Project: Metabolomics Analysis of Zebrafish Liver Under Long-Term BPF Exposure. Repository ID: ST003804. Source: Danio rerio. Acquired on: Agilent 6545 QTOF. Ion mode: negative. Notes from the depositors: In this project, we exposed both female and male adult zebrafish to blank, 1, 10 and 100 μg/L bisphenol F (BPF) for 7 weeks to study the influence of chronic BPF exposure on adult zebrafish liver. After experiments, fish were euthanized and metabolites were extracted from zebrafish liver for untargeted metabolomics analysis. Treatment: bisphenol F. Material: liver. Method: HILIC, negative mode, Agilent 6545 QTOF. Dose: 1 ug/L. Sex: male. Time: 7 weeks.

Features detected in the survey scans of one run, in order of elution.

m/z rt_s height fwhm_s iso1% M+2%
196.0 18 2.4e2 7 - -
281.0 22 3.3e2 21 - -
491.0 29 3.0e2 26 - -
261.9 36 4.9e2 6 - -
240.9 36 3.7e2 4 - -
239.0 36 3.1e2 10 - -
105.9 36 2.7e2 5 - -
258.9 42 5.1e2 15 - -
87.0 42 4.8e2 41 - -
499.1 44 2.9e2 13 - -
343.1 45 4.2e2 11 - -
485.1 45 4.1e2 12 - -
136.0 46 5.1e2 18 - -
93.0 46 3.7e2 12 - -
101.0 46 3.7e2 14 - -
210.9 47 3.7e2 10 - -
150.0 47 3.2e2 15 - -
232.9 49 4.1e2 12 - -
143.1 51 5.1e2 15 - -
495.3 54 5.0e2 4 - -
795.5 54 4.2e2 4 - -
101.1 55 4.5e2 42 - -
481.3 55 3.7e2 5 - -
238.1 55 3.4e2 23 - -
279.2 56 4.2e2 5 - -
358.2 57 3.5e2 5 - -
810.5 58 4.8e2 7 - -
357.3 58 4.1e2 4 - -
404.2 58 4.1e2 6 - -
343.2 59 4.5e2 4 - -
125.9 59 4.3e2 15 - -
315.2 59 3.8e2 4 - -
899.6 59 2.8e2 5 - -
370.2 60 5.1e2 5 - -
356.0 60 4.7e2 4 - -
221.2 60 4.4e2 6 - -
527.3 60 3.9e2 16 - -
306.2 60 3.7e2 4 - -
225.2 61 4.5e2 5 - -
420.2 61 4.4e2 5 - -
483.3 61 4.3e2 7 - -
814.5 61 3.8e2 6 - -
436.2 62 4.7e2 15 - -
822.5 62 4.3e2 7 - -
760.5 62 4.2e2 4 - -
776.5 62 4.1e2 5 - -
774.5 62 3.7e2 5 - -
239.1 63 4.7e2 16 - -
390.2 64 4.2e2 9 - -
828.6 64 4.2e2 6 - -
205.2 64 3.3e2 6 - -
897.5 64 3.2e2 6 - -
91.0 64 3.0e2 6 - -
197.1 65 4.5e2 5 - -
946.6 65 4.2e2 5 - -
248.1 65 4.1e2 7 - -
862.5 65 2.9e2 6 - -
183.0 68 5.0e2 15 - -
260.1 68 4.6e2 5 - -
308.2 70 3.6e2 6 - -
381.2 71 4.6e2 9 - -
281.6 71 4.2e2 4 - -
155.1 72 4.8e2 5 - -
408.2 72 3.1e2 7 - -
318.1 73 4.4e2 8 - -
638.4 73 3.9e2 4 - -
93.0 73 3.2e2 4 - -
546.3 73 3.1e2 7 - -
333.1 74 4.9e2 8 - -
380.2 76 2.6e2 4 - -
184.1 80 5.0e2 8 - -
215.0 80 5.0e2 6 - -
173.0 80 2.8e2 4 - -
140.1 81 4.4e2 9 - -
346.9 81 2.6e2 4 - -
209.0 82 4.4e2 22 - -
214.0 82 4.3e2 7 - -
107.9 82 3.3e2 12 - -
499.2 86 3.6e2 12 - -
485.1 86 3.2e2 16 - -
562.9 88 3.8e2 19 - -
336.9 88 2.7e2 17 - -
426.8 89 4.0e2 25 - -
428.8 91 3.4e2 9 - -
143.1 94 4.9e2 42 - -
92.0 94 2.7e2 13 - -
121.0 97 3.2e2 6 - -
75.0 98 3.9e2 10 - -
150.0 100 3.5e2 26 - -
842.5 101 2.9e2 5 - -
203.9 102 4.9e2 12 - -
885.5 102 4.4e2 11 - -
261.0 102 4.1e2 7 - -
265.1 102 3.2e2 14 - -
850.6 103 4.5e2 12 - -
818.5 103 3.6e2 7 - -
205.8 105 5.1e2 14 - -
790.5 105 4.1e2 9 - -
966.0 105 3.5e2 57 - -
834.5 106 2.8e2 8 - -
763.6 107 4.3e2 6 - -
381.2 107 3.5e2 10 - -
217.0 108 4.9e2 5 - -
256.2 108 3.5e2 13 - -
517.3 109 4.4e2 4 - -
241.1 109 3.6e2 4 - -
578.3 110 4.8e2 4 - -
85.0 111 4.8e2 7 - -
123.9 112 4.4e2 62 - -
386.2 114 4.4e2 6 - -
190.1 114 3.8e2 4 - -
473.3 115 3.4e2 10 - -
81.0 116 4.1e2 5 - -
87.0 118 4.2e2 16 - -
465.3 120 3.0e2 7 - -
233.1 120 2.7e2 7 - -
410.0 121 3.2e2 10 - -
101.1 123 3.9e2 9 - -
256.2 123 3.6e2 14 - -
180.0 124 4.3e2 8 - -
229.0 126 4.4e2 9 - -
105.9 126 2.9e2 13 - -
81.0 127 2.7e2 7 - -
272.9 128 2.9e2 8 - -
150.0 129 2.9e2 14 - -
224.1 131 4.3e2 11 - -
161.0 132 4.3e2 15 - -
127.0 132 3.0e2 6 - -
85.0 133 4.3e2 29 - -
256.2 133 3.5e2 14 - -
89.0 133 3.5e2 16 - -
238.1 133 2.5e2 15 - -
169.1 134 4.8e2 42 - -
372.1 134 3.2e2 7 - -
539.3 135 4.0e2 12 - -
339.2 135 2.6e2 18 - -
238.1 136 3.8e2 13 - -
157.1 138 4.2e2 5 - -
101.0 139 3.7e2 15 - -
208.9 141 5.2e2 38 - -
265.1 141 3.4e2 15 - -
239.1 142 2.8e2 19 - -
447.3 142 2.7e2 7 - -
284.3 142 2.6e2 7 - -
81.0 143 3.5e2 7 - -
256.2 143 3.3e2 6 - -
125.9 143 2.7e2 21 - -
263.0 144 4.4e2 7 - -
297.2 145 4.5e2 42 - -
208.0 145 3.4e2 8 - -
189.0 146 4.6e2 8 - -
174.6 146 4.4e2 8 - -
537.2 148 5.0e2 17 - -
167.1 148 3.1e2 10 - -
154.9 149 3.9e2 24 - -
89.0 149 3.3e2 15 - -
101.0 150 4.1e2 30 - -
272.9 150 3.9e2 66 - -
93.0 151 3.6e2 43 - -
348.1 151 3.0e2 11 - -
126.9 152 3.7e2 4 - -
358.1 154 3.9e2 22 - -
189.0 154 3.9e2 10 - -
236.0 156 3.8e2 12 - -
171.1 158 3.5e2 13 - -
147.0 159 4.5e2 6 - -
254.0 161 3.0e2 7 - -
240.0 163 4.2e2 8 - -
256.2 165 3.4e2 22 - -
143.1 166 4.7e2 12 - -
101.1 166 4.4e2 24 - -
217.1 167 4.9e2 22 - -
188.1 167 4.1e2 13 - -
329.1 168 5.0e2 10 - -
187.0 168 2.4e2 13 - -
448.0 170 4.3e2 10 - -
312.1 170 4.1e2 10 - -
395.0 170 3.9e2 13 - -
171.1 172 3.1e2 15 - -
105.9 173 3.2e2 25 - -
129.1 174 2.4e2 8 - -
144.0 175 3.9e2 13 - -
149.0 175 3.7e2 12 - -
143.1 176 5.0e2 14 - -
85.0 176 3.9e2 39 - -
81.0 179 3.5e2 9 - -
150.0 179 3.1e2 10 - -
966.0 180 2.9e2 52 - -
169.1 182 3.9e2 33 - -
143.1 184 4.7e2 9 - -
208.9 185 2.9e2 8 - -
154.9 185 2.9e2 14 - -
256.2 186 3.4e2 31 - -
410.1 187 4.5e2 11 - -
384.0 188 3.1e2 9 - -
454.1 190 4.8e2 8 - -
425.0 191 4.8e2 10 - -
454.2 191 3.2e2 6 - -
440.1 192 3.3e2 5 - -
93.0 193 3.3e2 48 - -
143.1 194 5.1e2 6 - -
197.0 196 4.7e2 17 - -
101.0 196 3.7e2 15 - -
305.0 196 3.1e2 8 - -
88.0 196 3.0e2 9 - -
198.0 197 2.5e2 14 - -
169.1 198 3.4e2 6 - -
429.2 199 3.5e2 12 - -
143.1 200 4.9e2 10 - -
322.1 201 4.6e2 21 - -
410.1 202 4.6e2 20 - -
169.1 202 4.0e2 6 - -
239.1 203 2.8e2 9 - -
250.1 204 4.6e2 24 - -
297.2 204 3.8e2 37 - -
101.1 204 3.7e2 10 - -
125.9 204 3.1e2 11 - -
392.1 204 4.2e2 14 - -
393.1 204 3.3e2 13 - -
83.0 205 2.9e2 14 - -
105.9 205 2.8e2 14 - -
204.0 206 3.9e2 12 - -
359.0 207 4.9e2 16 - -
143.1 209 4.3e2 8 - -
101.0 209 3.5e2 10 - -
103.0 210 4.8e2 26 - -
351.1 210 3.8e2 35 - -
256.2 211 3.4e2 18 - -
143.1 212 4.7e2 17 - -
85.0 212 3.9e2 6 - -
371.1 212 3.0e2 9 - -
87.0 213 4.4e2 6 - -
80.0 216 4.4e2 27 - -
157.1 216 4.4e2 26 - -
154.1 217 3.1e2 21 - -
325.2 217 2.6e2 5 - -
327.0 217 2.3e2 4 - -
403.9 218 3.6e2 11 - -
258.9 221 3.6e2 5 - -
87.0 222 4.0e2 12 - -
105.9 222 3.4e2 21 - -
101.0 223 4.0e2 19 - -
101.1 224 3.1e2 14 - -
345.0 227 4.0e2 12 - -
190.0 228 4.6e2 26 - -
143.1 229 3.7e2 7 - -
365.0 231 5.2e2 10 - -
210.0 232 3.1e2 7 - -
338.0 233 3.7e2 5 - -
189.0 233 2.4e2 4 - -
184.1 234 3.3e2 14 - -
356.1 235 5.0e2 9 - -
101.1 236 2.8e2 7 - -
71.0 237 3.8e2 17 - -
157.1 239 3.8e2 4 - -
87.0 240 3.3e2 12 - -
353.7 246 4.3e2 7 - -
384.2 246 4.2e2 5 - -
101.1 247 2.7e2 8 - -
584.3 248 4.2e2 6 - -
125.9 249 2.5e2 21 - -
220.1 251 3.6e2 7 - -
123.9 253 4.4e2 80 - -
173.0 255 4.2e2 9 - -
105.9 257 2.8e2 12 - -
446.1 258 3.9e2 8 - -
332.1 263 3.5e2 4 - -
301.0 268 5.1e2 16 - -
336.9 268 3.2e2 7 - -
318.1 269 5.2e2 5 - -
256.1 270 3.7e2 19 - -
209.0 274 4.8e2 8 - -
182.1 274 3.5e2 8 - -
350.1 274 3.2e2 4 - -
136.0 274 2.9e2 14 - -
115.1 276 4.2e2 12 - -
174.0 276 2.6e2 5 - -
101.1 277 3.5e2 18 - -
173.0 278 4.4e2 7 - -
300.0 281 4.6e2 27 - -
102.1 281 3.8e2 7 - -
169.9 283 3.7e2 5 - -
302.0 284 4.6e2 17 - -
157.1 284 3.5e2 43 - -
81.0 285 3.7e2 12 - -
167.9 285 3.0e2 8 - -
101.0 286 3.3e2 57 - -
336.9 287 3.6e2 15 - -
143.1 288 3.7e2 42 - -
237.1 289 5.1e2 13 - -
89.0 289 3.2e2 18 - -
209.0 290 5.0e2 19 - -
294.1 290 5.0e2 5 - -
396.2 290 4.3e2 13 - -
169.1 290 3.6e2 10 - -
327.0 290 3.5e2 4 - -
87.0 290 3.0e2 10 - -
115.1 292 4.9e2 21 - -
117.0 292 2.9e2 8 - -
288.9 295 3.4e2 14 - -
330.9 298 4.1e2 5 - -
248.1 298 3.6e2 7 - -
133.0 300 4.1e2 15 - -
136.9 300 3.5e2 5 - -
312.9 300 3.3e2 5 - -
111.0 301 3.9e2 46 - -
167.0 302 3.2e2 7 - -
193.0 302 3.0e2 4 - -
125.9 303 5.1e2 17 - -
145.0 303 3.0e2 9 - -
163.0 306 4.3e2 9 - -
312.0 307 3.9e2 6 - -
157.1 308 3.9e2 29 - -
184.1 310 5.0e2 80 - -
336.9 310 3.0e2 10 - -
206.0 313 3.4e2 32 - -
165.0 313 3.4e2 14 - -
85.0 315 3.8e2 15 - -
560.9 316 3.4e2 47 - -
250.1 317 4.2e2 7 - -
212.1 318 4.6e2 8 - -
287.1 318 4.1e2 7 - -
237.1 320 4.0e2 33 - -
169.1 321 3.1e2 21 - -
360.1 323 4.1e2 6 - -
181.1 324 3.8e2 11 - -
293.2 328 4.5e2 56 - -
85.0 329 3.3e2 15 - -
342.0 330 4.5e2 4 - -
229.0 330 2.8e2 16 - -
130.0 331 5.0e2 12 - -
215.1 331 3.9e2 27 - -
348.1 332 5.1e2 10 - -
87.0 332 4.3e2 43 - -
101.0 332 3.5e2 64 - -
278.1 334 4.1e2 8 - -
347.1 334 3.8e2 5 - -
214.1 335 3.0e2 6 - -
117.0 335 2.6e2 11 - -
123.9 336 4.1e2 30 - -
140.1 337 4.4e2 35 - -
307.0 337 3.5e2 9 - -
157.1 337 3.3e2 7 - -
407.1 338 4.5e2 6 - -
396.1 341 4.8e2 13 - -
185.0 341 4.3e2 15 - -
210.0 342 5.0e2 7 - -
206.0 342 3.8e2 12 - -
173.1 343 3.7e2 22 - -
157.1 344 3.4e2 10 - -
173.1 345 3.8e2 4 - -
425.1 345 3.7e2 5 - -
273.0 346 4.0e2 6 - -
105.9 346 3.4e2 49 - -
201.0 347 3.7e2 22 - -
282.0 347 3.4e2 16 - -
117.0 348 4.2e2 16 - -
360.0 348 4.1e2 16 - -
111.0 348 3.8e2 16 - -
229.0 348 3.5e2 11 - -
141.0 348 2.7e2 14 - -
164.0 349 4.3e2 6 - -
190.0 349 4.3e2 16 - -
101.1 349 2.6e2 6 - -
293.2 351 3.4e2 10 - -
169.1 352 4.0e2 13 - -
353.1 353 4.9e2 17 - -
340.2 353 3.6e2 4 - -
157.1 353 3.6e2 8 - -
473.2 353 3.4e2 12 - -
95.0 355 3.4e2 18 - -
299.1 355 2.8e2 5 - -
107.0 356 5.1e2 17 - -
175.1 357 4.3e2 6 - -
120.0 357 4.2e2 19 - -
237.1 357 3.0e2 15 - -
191.1 360 4.7e2 6 - -
292.1 360 4.3e2 4 - -
308.1 360 4.0e2 8 - -
157.1 363 2.7e2 12 - -
146.0 364 4.7e2 8 - -
358.0 367 5.2e2 7 - -
374.0 369 5.0e2 6 - -
82.0 370 4.7e2 10 - -
999.1 370 4.4e2 13 - -
111.9 371 3.2e2 4 - -
174.1 378 3.4e2 5 - -
81.0 379 4.4e2 97 - -
404.1 381 4.6e2 6 - -
121.0 383 3.1e2 8 - -
165.0 384 3.9e2 20 - -
88.0 385 4.4e2 6 - -
101.0 385 4.1e2 30 - -
143.1 386 3.0e2 9 - -
237.1 387 4.2e2 7 - -
128.0 389 4.0e2 7 - -
157.1 389 3.7e2 30 - -
167.0 389 3.1e2 7 - -
231.1 391 3.2e2 6 - -
293.2 392 3.5e2 20 - -
